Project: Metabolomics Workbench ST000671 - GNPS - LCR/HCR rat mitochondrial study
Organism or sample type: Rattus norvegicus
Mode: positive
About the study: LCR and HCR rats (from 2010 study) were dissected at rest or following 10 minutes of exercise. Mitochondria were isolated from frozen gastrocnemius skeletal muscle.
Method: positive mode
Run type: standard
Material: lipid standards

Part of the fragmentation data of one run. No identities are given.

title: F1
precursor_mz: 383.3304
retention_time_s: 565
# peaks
(88.1198,3.4) (256.9675,16.6) (278.9979,8.1) (296.1890,3.1) (322.9836,21.9) (323.0109,8.7) (323.2228,6.6) (339.0113,7.8)
(357.0191,3.4) (383.3313,100.0)

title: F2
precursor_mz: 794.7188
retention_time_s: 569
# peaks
(100.1140,4.6) (132.1378,16.6) (794.7256,100.0)

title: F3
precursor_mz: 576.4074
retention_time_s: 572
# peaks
(100.1089,21.1) (102.1271,53.4) (133.0896,36.6) (516.1050,48.0) (559.3564,25.0) (559.3948,100.0)

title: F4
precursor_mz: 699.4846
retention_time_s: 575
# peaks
(579.5319,14.0) (601.5183,22.7) (699.4930,100.0)

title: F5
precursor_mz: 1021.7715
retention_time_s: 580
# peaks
(59.0600,1.7) (59.0665,4.5) (1021.7815,100.0)

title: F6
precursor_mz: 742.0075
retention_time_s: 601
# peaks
(576.8457,1.6) (577.8528,29.9) (659.9305,10.4) (742.0085,100.0)

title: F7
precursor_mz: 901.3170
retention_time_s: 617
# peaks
(595.8492,1.2) (596.8578,32.5) (597.8649,18.4) (598.8698,1.6) (611.8796,1.0) (612.8855,18.6) (613.8904,9.4) (901.3196,100.0)

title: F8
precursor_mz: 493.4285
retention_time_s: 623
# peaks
(60.0839,2.3) (102.1294,100.0) (103.1324,23.4) (251.0537,2.8) (364.1616,3.4) (420.2340,3.6) (476.2949,3.9)

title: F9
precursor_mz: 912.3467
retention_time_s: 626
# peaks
(606.8465,8.5) (607.8543,85.2) (608.8605,100.0) (609.8665,89.5) (610.8727,62.8) (611.8807,45.5) (612.8856,27.4) (613.8913,10.0)

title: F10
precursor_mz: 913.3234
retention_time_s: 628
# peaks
(607.8425,1.6) (607.8688,0.7) (608.8561,29.5) (609.8630,33.8) (610.8712,24.6) (611.8785,17.2) (612.8804,9.4) (613.8871,4.3)
(913.3202,100.0)

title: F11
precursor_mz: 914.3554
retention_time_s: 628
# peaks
(607.9356,2.2) (608.8566,10.4) (609.8645,83.2) (610.8742,100.0) (611.8810,65.4) (612.8885,42.7) (613.8909,19.2) (614.9002,2.3)

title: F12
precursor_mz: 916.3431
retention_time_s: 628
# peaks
(610.8755,5.6) (611.8784,38.7) (612.8845,49.3) (613.8897,16.8) (614.8896,1.9) (916.3371,100.0)

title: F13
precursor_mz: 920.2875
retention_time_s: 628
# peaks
(611.8640,1.6) (612.8768,0.6) (613.8881,7.0) (614.8599,1.2) (614.8945,18.3) (615.8953,20.6) (616.8918,1.1) (631.8438,2.8)
(632.8459,1.7) (920.2923,100.0)

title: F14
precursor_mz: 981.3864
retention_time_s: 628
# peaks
(88.1124,10.1) (281.0567,4.9) (923.2910,100.0) (927.7609,35.9)

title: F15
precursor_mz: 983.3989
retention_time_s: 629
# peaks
(88.0774,3.9) (88.1138,6.5) (923.2954,53.4) (923.3275,4.2) (983.4047,100.0)

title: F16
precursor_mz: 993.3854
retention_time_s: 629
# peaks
(993.3251,18.0) (993.3647,27.0) (993.4009,100.0)

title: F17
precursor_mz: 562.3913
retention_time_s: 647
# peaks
(88.1126,13.2) (345.0934,3.9) (477.0497,6.8) (482.3900,9.1) (504.2037,4.7) (562.3995,100.0)

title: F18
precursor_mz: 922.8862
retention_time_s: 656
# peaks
(74.0977,2.6) (579.5419,11.1) (922.8843,100.0)

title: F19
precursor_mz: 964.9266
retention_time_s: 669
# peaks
(88.1132,9.7) (292.2340,8.8) (964.9139,100.0)

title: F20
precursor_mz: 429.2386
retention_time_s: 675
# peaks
(102.1279,5.6) (204.9838,6.4) (368.8818,27.7) (368.9102,4.3) (429.2366,100.0)

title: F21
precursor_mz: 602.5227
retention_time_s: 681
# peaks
(88.1152,100.0) (212.1185,23.3) (416.2654,21.7)

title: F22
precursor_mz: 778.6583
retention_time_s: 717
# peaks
(116.1442,5.7) (193.0184,6.6) (209.0141,2.6) (221.0478,19.3) (473.3256,27.7) (473.3549,3.9) (579.5380,10.7) (743.6170,100.0)
(761.6440,6.5)

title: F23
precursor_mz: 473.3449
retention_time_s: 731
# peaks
(88.1138,2.9) (413.2610,100.0) (473.3517,45.1)

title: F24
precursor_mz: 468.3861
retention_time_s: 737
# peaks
(133.0824,5.6) (283.1750,40.1) (451.3670,19.6) (468.3879,100.0)

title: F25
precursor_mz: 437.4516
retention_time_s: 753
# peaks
(88.1145,100.0) (256.9679,61.0) (377.1956,66.5) (437.4486,95.5)

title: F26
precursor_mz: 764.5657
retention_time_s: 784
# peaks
(60.0822,1.4) (88.1122,1.5) (102.1281,8.6) (253.2506,1.7) (579.5303,31.4) (579.5717,1.9) (728.4895,0.7) (764.5703,100.0)

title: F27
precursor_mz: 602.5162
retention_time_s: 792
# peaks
(88.1138,47.3) (212.1151,19.8) (525.2006,8.9) (602.5167,100.0)

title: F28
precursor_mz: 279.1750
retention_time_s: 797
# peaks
(88.1139,4.5) (98.9762,81.8) (149.0236,26.0) (158.9959,71.2) (159.0328,100.0) (201.0460,17.2) (205.0838,4.2) (219.0179,3.7)
(219.0538,46.1) (219.0887,38.4)

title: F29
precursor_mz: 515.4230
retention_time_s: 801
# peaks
(88.1130,35.2) (143.0146,44.8) (329.2109,34.0) (455.2142,100.0) (455.2338,30.0)

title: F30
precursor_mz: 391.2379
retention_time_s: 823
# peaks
(71.0867,3.5) (113.1341,4.6) (121.0293,2.5) (149.0233,100.0) (167.0343,22.5) (261.1498,6.4) (279.1593,18.3)

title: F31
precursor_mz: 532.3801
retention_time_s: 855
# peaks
(88.1112,2.8) (143.0165,10.7) (329.2163,27.1) (515.4120,100.0) (532.3857,31.9)

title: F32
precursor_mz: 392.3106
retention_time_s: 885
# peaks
(149.0231,100.0) (150.0264,52.3) (167.0339,18.9) (168.0375,8.0) (271.9393,12.1) (279.1594,5.9) (280.1640,11.8) (296.9148,7.6)
(314.9256,7.1) (331.9529,7.6)

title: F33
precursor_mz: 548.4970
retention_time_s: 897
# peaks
(88.1146,8.2) (107.0489,6.1) (149.0597,16.7) (167.0687,12.6) (204.9852,2.8) (317.1080,3.5) (419.3515,90.0) (475.4161,100.0)
(489.2494,30.2)

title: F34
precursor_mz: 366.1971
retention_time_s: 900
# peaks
(88.1129,28.1) (279.0930,100.0) (366.1959,92.5)

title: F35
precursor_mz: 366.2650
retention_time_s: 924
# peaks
(88.1124,44.9) (201.0473,17.7) (261.9983,4.8) (279.0919,100.0) (296.9227,5.2) (306.0192,5.2) (366.2653,5.7)

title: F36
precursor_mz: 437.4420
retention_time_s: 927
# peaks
(88.1133,42.6) (256.9660,100.0) (350.3408,4.2) (377.1947,48.5)

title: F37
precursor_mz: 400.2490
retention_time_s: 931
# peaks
(88.1129,100.0) (235.9464,4.3) (339.9695,59.4) (400.2485,50.5)

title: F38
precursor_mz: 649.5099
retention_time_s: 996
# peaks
(88.1129,8.1) (562.4028,100.0) (649.5037,25.6)

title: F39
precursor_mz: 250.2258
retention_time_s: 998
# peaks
(166.1341,3.3) (208.1826,36.5) (250.2266,100.0)

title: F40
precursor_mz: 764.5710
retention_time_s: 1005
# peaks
(102.1283,6.5) (414.2719,2.1) (579.5327,23.6) (579.5616,3.4) (764.5676,100.0)

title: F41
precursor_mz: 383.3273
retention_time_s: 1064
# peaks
(180.9749,6.2) (218.9548,3.4) (240.9868,4.5) (256.9658,4.6) (256.9989,11.0) (278.9898,3.8) (296.9536,4.0) (322.9884,100.0)
(339.0065,25.3) (383.3318,91.6)

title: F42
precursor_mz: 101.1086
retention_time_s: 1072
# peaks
(55.0567,11.6) (56.0609,14.5) (59.0628,26.0) (84.0898,18.9) (101.1109,100.0)

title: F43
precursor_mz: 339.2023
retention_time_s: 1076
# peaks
(98.9758,11.4) (158.9947,24.8) (174.9400,13.0) (218.9229,58.3) (219.0569,14.6) (256.9674,100.0) (257.0034,5.3) (278.8543,49.3)
(279.0628,21.9)

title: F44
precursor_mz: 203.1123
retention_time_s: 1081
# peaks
(101.0085,27.6) (128.9516,5.7) (143.0189,34.3) (143.0554,100.0) (161.0658,12.7) (186.1226,6.8) (203.1150,5.3)

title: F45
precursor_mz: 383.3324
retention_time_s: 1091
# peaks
(130.9330,23.6) (172.9790,11.7) (180.9792,7.5) (198.9596,6.3) (202.9716,7.9) (218.9466,21.4) (256.9670,20.5) (322.9923,100.0)
(339.0041,20.0) (383.3301,48.5)

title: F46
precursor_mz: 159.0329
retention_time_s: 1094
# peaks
(54.9889,15.2) (71.9570,6.7) (98.9762,100.0) (159.0326,7.0)

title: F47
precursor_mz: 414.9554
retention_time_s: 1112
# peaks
(98.9783,3.2) (256.9664,24.1) (414.9505,100.0)
